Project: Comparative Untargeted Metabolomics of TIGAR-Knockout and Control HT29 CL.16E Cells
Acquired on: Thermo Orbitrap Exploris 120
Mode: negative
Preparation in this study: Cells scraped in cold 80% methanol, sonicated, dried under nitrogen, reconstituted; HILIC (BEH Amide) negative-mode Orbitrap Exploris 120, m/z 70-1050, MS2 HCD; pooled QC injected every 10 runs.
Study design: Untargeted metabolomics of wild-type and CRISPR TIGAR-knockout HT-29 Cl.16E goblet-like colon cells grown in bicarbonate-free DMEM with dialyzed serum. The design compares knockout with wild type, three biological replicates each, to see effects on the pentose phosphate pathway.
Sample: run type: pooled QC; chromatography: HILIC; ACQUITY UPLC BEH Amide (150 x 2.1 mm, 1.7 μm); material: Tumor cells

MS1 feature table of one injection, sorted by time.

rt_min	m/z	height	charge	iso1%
5.16	88.0404	1.9e5	-	-
5.16	112.0153	1.6e5	-	-
5.16	108.0125	2.1e5	-	-
5.18	112.0517	7.4e5	-	-
5.18	89.0428	5.1e5	-	-
5.18	137.9406	4.3e5	-	-
5.18	108.0125	3.3e5	-	-
5.18	74.9909	1.5e5	-	-
5.19	123.9021	2.4e5	-	-
5.19	119.9761	1.4e5	-	-
5.19	122.9758	1.3e5	-	-
5.19	136.9646	1.2e5	-	-
5.19	147.9805	1.2e5	-	-
5.19	138.9707	8.0e4	-	-
5.19	116.9286	6.6e5	-	-
5.20	71.0138	3.8e5	-	-
5.20	72.0091	1.3e5	-	-
5.20	111.0200	5.5e5	-	-
5.20	112.0153	2.3e5	1	4
5.20	98.0247	1.9e5	-	-
5.20	80.0016	1.8e5	-	-
5.21	95.9801	1.0e6	-	-
5.21	112.0517	7.6e5	-	-
5.21	89.0427	5.6e5	-	-
5.21	87.0451	1.7e5	-	-
5.21	74.9908	1.5e5	-	-
5.21	109.0156	1.3e5	-	-
5.21	96.9776	5.9e5	-	-
5.21	77.9696	4.2e5	-	-
5.21	120.0166	3.7e5	-	-
5.21	121.0137	1.8e5	-	-
5.21	117.0207	1.3e5	-	-
5.21	140.0100	1.1e5	-	-
5.21	85.9996	9.2e4	-	-
5.22	72.0091	1.5e5	-	-
5.22	94.9764	1.2e5	-	-
5.23	114.0197	3.0e5	-	-
5.23	94.9829	2.9e5	-	-
5.23	112.0153	2.4e5	-	-
5.23	133.0173	8.8e4	-	-
5.24	93.0207	9.6e5	-	-
5.24	89.0244	7.6e5	-	-
5.24	71.0138	5.5e5	-	-
5.24	102.0561	5.0e5	-	-
5.24	134.8946	4.2e5	-	-
5.24	72.9931	2.9e5	-	-
5.24	124.0074	2.2e5	-	-
5.24	136.8917	1.4e5	-	-
5.24	145.0143	8.5e4	-	-
5.25	153.9911	8.1e5	1	2
5.25	154.0121	3.6e5	-	-
5.25	114.0197	3.1e5	-	-
5.25	80.0016	2.0e5	-	-
5.25	93.0094	3.5e5	-	-
5.25	91.0302	3.4e5	-	-
5.25	75.0088	2.5e5	-	-
5.25	98.0247	1.8e5	-	-
5.26	116.9286	5.6e5	-	-
5.26	120.0166	3.2e5	-	-
5.26	116.9830	1.0e5	-	-
5.26	95.9802	9.7e5	-	-
5.26	89.0244	6.8e5	-	-
5.26	94.9829	3.5e5	-	-
5.26	94.9854	1.2e5	-	-
5.27	146.0459	6.2e5	-	-
5.27	94.9767	1.1e5	-	-
5.27	118.9421	6.8e5	-	-
5.27	87.0452	1.7e5	-	-
5.27	73.0295	1.4e5	-	-
5.28	94.9770	1.2e5	-	-
5.29	117.0209	1.6e5	-	-
5.30	74.0247	6.5e5	-	-
5.30	134.9160	1.4e5	-	-
5.31	80.0016	2.4e5	-	-
5.31	118.9421	1.0e6	-	-
5.31	97.9594	7.4e5	-	-
5.31	85.0295	4.3e5	-	-
5.31	79.9573	3.9e5	-	-
5.31	123.9021	2.7e5	-	-
5.32	135.0424	3.6e5	-	-
5.32	80.0016	3.0e5	-	-
5.32	91.0221	2.8e5	-	-
5.32	107.0170	1.5e5	-	-
5.32	109.0156	1.7e5	-	-
5.33	112.0516	8.0e5	-	-
5.33	89.0244	6.9e5	-	-
5.33	85.0295	5.7e5	1	4
5.33	95.9802	8.2e5	-	-
5.33	80.9652	3.2e5	-	-
5.33	129.0194	2.5e5	-	-
5.34	96.9693	8.5e5	-	-
5.34	138.9802	5.1e5	-	-
5.34	130.0874	1.9e5	-	-
5.34	115.0513	1.0e5	-	-
5.35	143.0462	2.4e5	-	-
5.35	125.0357	1.0e5	-	-
5.35	70.0298	1.6e5	-	-
5.36	75.0088	4.0e5	-	-
5.36	116.9286	2.7e5	-	-
5.36	94.9773	1.3e5	-	-
5.36	95.9801	9.3e5	-	-
5.36	134.0472	7.1e5	-	-
5.36	89.0244	6.7e5	-	-
5.36	71.0138	3.9e5	1	4
5.36	120.0166	3.6e5	-	-
5.36	137.9406	3.4e5	-	-
5.36	146.0459	3.0e5	-	-
5.36	98.0247	1.7e5	-	-
5.36	112.0405	1.2e5	-	-
5.37	138.9802	6.9e5	1	3
5.37	96.9776	5.5e5	-	-
5.37	153.0281	2.9e5	-	-
5.37	149.0092	1.2e5	-	-
5.38	95.0250	5.0e5	1	5
5.38	87.0088	3.1e5	1	5
5.38	72.0091	2.1e5	-	-
5.38	71.0251	1.2e5	-	-
5.38	95.9802	9.6e5	-	-
5.38	70.0298	2.4e5	-	-
5.38	110.0248	1.8e5	-	-
5.39	89.0244	6.7e5	-	-
5.39	128.0354	6.5e5	-	-
5.39	86.0247	1.4e5	-	-
5.39	74.0247	3.7e5	-	-
5.39	111.0312	8.1e4	-	-
5.40	152.0441	3.6e5	-	-
5.41	89.0374	2.5e5	-	-
5.41	131.0591	8.2e4	-	-
5.41	71.0139	3.7e5	-	-
5.41	104.0353	3.4e5	-	-
5.41	123.9021	2.5e5	-	-
5.42	135.0424	3.9e5	1	7
5.42	109.0156	1.8e5	-	-
5.42	112.9856	1.3e5	-	-
5.42	98.9738	9.5e4	-	-
5.42	80.0016	2.5e5	-	-
5.43	117.0208	1.6e5	-	-
5.43	84.9907	1.5e5	-	-
5.44	102.9703	9.6e4	-	-
5.45	120.9808	4.1e5	-	-
5.45	113.0486	8.1e4	-	-
5.45	95.9802	7.3e5	-	-
5.45	98.0247	1.7e5	-	-
5.45	110.0360	1.2e5	-	-
5.47	145.0619	5.2e5	-	-
5.47	138.9802	4.6e5	-	-
5.47	111.0200	4.0e5	-	-
5.47	80.0016	2.1e5	-	-
5.47	88.9880	6.6e5	1	2
5.47	77.9696	3.9e5	-	-
5.47	153.0279	1.0e5	-	-
5.47	111.0312	9.3e4	-	-
5.47	152.0231	8.7e4	-	-
5.48	101.0244	3.9e5	-	-
5.48	78.9668	2.4e5	-	-
5.48	100.9336	9.8e4	-	-
5.49	112.0153	2.6e5	-	-
5.49	72.0091	2.6e5	-	-
5.49	140.0099	1.3e5	-	-
5.49	116.9286	2.7e5	-	-
5.49	94.9837	1.6e5	-	-
5.50	93.0207	9.6e5	-	-
5.50	95.9801	9.4e5	-	-
5.50	134.0472	6.9e5	-	-
5.50	101.0244	4.1e5	-	-
5.50	78.9668	2.4e5	-	-
5.50	72.9931	1.9e5	-	-
5.50	117.0207	1.0e5	-	-
5.50	144.9802	1.0e5	-	-
5.51	88.9880	5.4e5	-	-
5.51	75.0088	2.4e5	-	-
5.51	94.9774	1.4e5	-	-
5.51	94.9766	1.3e5	-	-
5.51	114.0560	9.3e5	-	-
5.51	89.0244	6.3e5	-	-
5.52	78.9554	1.5e5	-	-
5.52	144.0779	1.3e5	-	-
5.53	135.0431	3.0e5	-	-
5.54	98.9738	5.6e5	-	-
5.54	127.0512	2.6e5	-	-
5.54	118.9516	2.4e5	-	-
5.54	89.0244	6.0e5	-	-
5.55	117.0192	5.8e5	1	5
5.55	73.0295	3.5e5	-	-
5.55	109.0156	1.8e5	-	-
5.55	99.0086	8.5e4	-	-
5.56	108.0316	1.4e5	-	-
5.56	127.0513	7.4e5	1	8
5.57	136.9648	4.1e5	-	-
5.57	84.0454	2.0e5	-	-
5.58	98.9738	9.6e5	-	-
5.58	80.0016	2.5e5	-	-
5.58	144.9674	4.8e5	-	-
5.58	91.0302	3.3e5	-	-
5.58	85.0043	2.1e5	-	-
5.58	146.9644	1.8e5	-	-
5.59	84.0455	4.8e5	-	-
5.60	97.9738	1.8e5	-	-
5.60	126.0309	8.5e4	-	-
5.60	134.0472	6.0e5	-	-
5.60	158.9254	1.0e5	-	-
5.60	152.9863	8.5e4	-	-
5.61	89.0244	6.2e5	-	-
5.61	78.9675	1.0e5	-	-
5.62	89.0244	5.6e5	-	-
5.62	130.0510	5.4e5	-	-
5.62	111.0313	9.5e4	-	-
5.63	136.9619	1.2e5	-	-
5.64	77.9696	2.8e5	-	-
5.64	118.0160	2.2e5	-	-
5.64	109.9421	1.4e5	-	-
5.64	139.9381	9.6e4	-	-
5.64	80.0016	2.7e5	-	-
5.64	98.9558	1.5e5	-	-
5.65	95.9802	6.8e5	-	-
5.65	117.0208	1.6e5	-	-
5.65	89.0244	6.1e5	-	-
5.66	85.0295	3.7e5	1	5
5.66	77.9696	2.9e5	-	-
5.66	109.0156	1.4e5	-	-
5.67	125.0010	8.8e4	-	-
5.68	111.0200	4.3e5	-	-
5.68	85.0295	3.7e5	-	-
5.68	113.0244	2.3e5	-	-
5.68	96.9661	1.8e5	-	-
5.69	96.9610	3.9e5	-	-
5.69	91.0301	1.8e5	-	-
5.71	96.9654	2.8e5	-	-
5.71	94.9766	1.0e5	-	-
5.72	89.0244	6.5e5	-	-
5.72	91.0221	2.4e5	-	-
5.72	96.9845	1.2e5	-	-
5.72	116.0717	5.4e5	1	5
5.72	120.0166	3.6e5	-	-
5.73	96.9658	1.9e5	-	-
5.74	96.0203	3.9e5	-	-
5.74	77.9696	3.4e5	-	-
5.74	130.0510	3.3e5	-	-
5.74	91.0221	2.6e5	-	-
5.74	98.0247	1.8e5	-	-
5.75	109.0156	1.6e5	-	-
5.75	119.0236	9.4e4	-	-
5.76	115.0037	2.7e5	-	-
5.76	98.9558	1.5e5	-	-
5.77	120.0166	3.5e5	-	-
5.77	118.9516	2.6e5	-	-
5.77	80.9651	2.4e5	-	-
5.77	95.9523	1.0e5	-	-
5.78	74.9908	1.9e5	-	-
5.78	80.0015	1.8e5	-	-
5.78	118.9516	2.6e5	-	-
5.79	91.0302	2.3e5	-	-
5.79	72.9931	1.3e5	-	-
5.79	89.0244	6.4e5	-	-
5.79	91.0221	2.6e5	-	-
5.80	80.0016	2.1e5	-	-
5.80	111.0312	8.7e4	-	-
5.81	115.0037	2.9e5	-	-
5.82	98.9558	2.2e5	-	-
5.82	109.9421	2.0e5	-	-
5.82	119.0192	1.1e5	-	-
5.82	111.9375	8.3e4	-	-
5.83	94.9823	3.4e5	1	13
5.83	139.9381	1.6e5	-	-
5.83	138.9802	7.6e5	1	3
5.83	119.0229	9.1e4	-	-
5.84	95.9802	9.0e5	-	-
5.84	136.9646	5.1e5	1	3
5.84	87.0087	3.0e5	-	-
5.84	95.9762	1.1e5	-	-
5.84	150.9802	9.6e4	-	-
5.84	136.9429	8.8e4	-	-
5.84	111.0312	8.7e4	-	-
5.84	94.9768	1.4e5	-	-
5.85	137.9406	1.0e6	-	-
5.85	102.0562	8.7e5	-	-
5.85	74.0248	6.8e5	-	-
5.85	80.9652	2.4e5	-	-
5.85	94.9773	1.5e5	-	-
5.86	114.0561	6.6e5	-	-
5.86	115.0037	3.1e5	-	-
5.87	136.9646	5.5e5	-	-
5.87	89.0428	5.5e5	-	-
5.87	115.0038	3.1e5	-	-
5.88	95.9802	9.0e5	-	-
5.88	91.0221	2.7e5	-	-
5.88	96.9773	5.2e5	-	-
5.90	89.0428	5.4e5	-	-
5.91	98.0247	1.6e5	-	-
5.91	78.9668	2.4e5	-	-
5.92	136.9646	5.4e5	-	-
5.92	94.9771	1.6e5	-	-
5.92	116.9286	3.8e5	-	-
5.92	120.0166	3.8e5	-	-
5.92	85.0295	2.4e5	1	7
5.92	118.9516	1.8e5	-	-
5.92	80.0016	1.7e5	-	-
5.92	94.9767	1.3e5	-	-
5.93	95.9802	9.4e5	-	-
5.93	91.0221	2.6e5	-	-
5.93	140.0119	2.0e5	-	-
5.93	87.0451	1.3e5	1	9
5.93	98.0247	1.7e5	-	-
5.94	89.0244	6.3e5	-	-
5.94	111.0088	6.7e5	1	5
5.94	78.9667	2.6e5	-	-
5.94	85.0295	2.5e5	-	-
5.94	96.9847	1.6e5	-	-
5.94	96.9655	9.2e4	-	-
5.95	94.9838	3.0e5	-	-
5.95	109.0156	1.2e5	-	-
5.96	80.0015	1.8e5	-	-
5.97	119.0235	8.4e4	-	-
5.97	93.0094	2.3e5	-	-
5.97	87.0451	1.2e5	-	-
5.99	74.9908	1.7e5	-	-
6.00	89.0428	5.3e5	-	-
6.00	77.9696	4.1e5	-	-
6.00	87.0451	1.2e5	-	-
6.01	111.0088	4.5e5	-	-
6.01	91.0221	2.7e5	-	-
6.01	80.0016	1.7e5	-	-
6.01	111.0200	2.9e5	-	-
6.02	96.9847	1.7e5	-	-
6.02	94.9767	1.3e5	-	-
6.03	114.0561	5.8e5	-	-
6.03	130.0510	2.3e5	-	-
6.03	101.0244	2.0e5	1	6
6.03	98.0247	1.7e5	-	-
6.03	95.9802	9.9e5	-	-
6.03	96.9774	5.6e5	-	-
6.03	136.9646	5.5e5	1	3
6.03	111.0088	5.3e5	-	-
6.03	116.9286	4.5e5	-	-
6.03	111.0200	2.8e5	-	-
6.03	91.0302	2.2e5	-	-
6.03	75.0088	1.9e5	-	-
6.03	72.9931	1.4e5	-	-
6.04	96.9602	7.9e5	-	-
6.04	115.0037	3.1e5	-	-
6.04	117.0209	1.2e5	-	-
6.04	77.9696	4.2e5	-	-
6.04	101.0244	1.9e5	1	7
6.04	74.9908	1.9e5	-	-
6.05	91.0221	2.5e5	-	-
6.05	73.0295	1.3e5	-	-
6.05	143.9156	1.7e5	-	-
6.06	74.9934	3.4e5	-	-
6.06	94.9766	1.3e5	-	-
6.06	94.9774	1.1e5	-	-
6.06	89.0428	4.9e5	1	4
6.06	96.9847	1.4e5	-	-
6.07	90.9713	2.5e5	-	-
6.07	134.0472	7.7e5	-	-
6.07	95.9617	2.7e5	-	-
6.08	89.0244	5.5e5	-	-
6.08	136.9496	2.0e5	1	14
6.09	94.9826	2.4e5	-	-
6.09	85.0295	1.7e5	-	-
6.10	74.9938	1.6e5	-	-
6.10	119.0229	8.3e4	-	-
6.10	89.0428	5.2e5	-	-
6.10	115.0037	3.8e5	-	-
6.10	91.0221	2.4e5	-	-
6.11	80.0016	1.8e5	-	-
6.11	152.0118	3.9e5	1	5
6.11	109.0156	1.4e5	-	-
6.12	119.0232	8.5e4	-	-
6.13	89.0428	5.0e5	1	5
6.13	112.0153	1.9e5	-	-
6.13	71.0139	1.5e5	-	-
6.13	96.9773	4.6e5	-	-
6.14	88.9880	1.7e5	-	-
6.14	88.0404	8.1e5	-	-
6.14	89.0244	5.8e5	-	-
6.14	115.0037	4.7e5	1	6
6.14	132.0302	3.1e5	-	-
6.14	146.0459	2.6e5	1	8
6.14	101.0244	2.1e5	-	-
6.14	100.9856	8.6e4	-	-
6.15	96.9773	4.8e5	-	-
6.15	102.0560	4.8e5	-	-
6.15	116.9286	2.5e5	-	-
6.15	130.0509	2.0e5	-	-
6.15	85.0295	1.9e5	-	-
6.15	96.9610	1.5e5	-	-
6.16	74.0248	5.1e5	-	-
6.16	98.0247	1.6e5	-	-
6.16	109.0156	1.3e5	-	-
6.16	73.0295	1.2e5	-	-
6.17	91.0221	2.6e5	-	-
6.17	88.9880	2.1e5	-	-
6.17	75.0088	1.8e5	-	-
6.17	94.9766	1.3e5	-	-
6.17	89.0428	5.3e5	-	-
6.17	131.0462	1.1e5	-	-
6.18	111.0088	3.5e5	-	-
6.18	101.0244	2.1e5	-	-
6.18	120.0166	3.6e5	-	-
6.18	74.9908	1.8e5	-	-
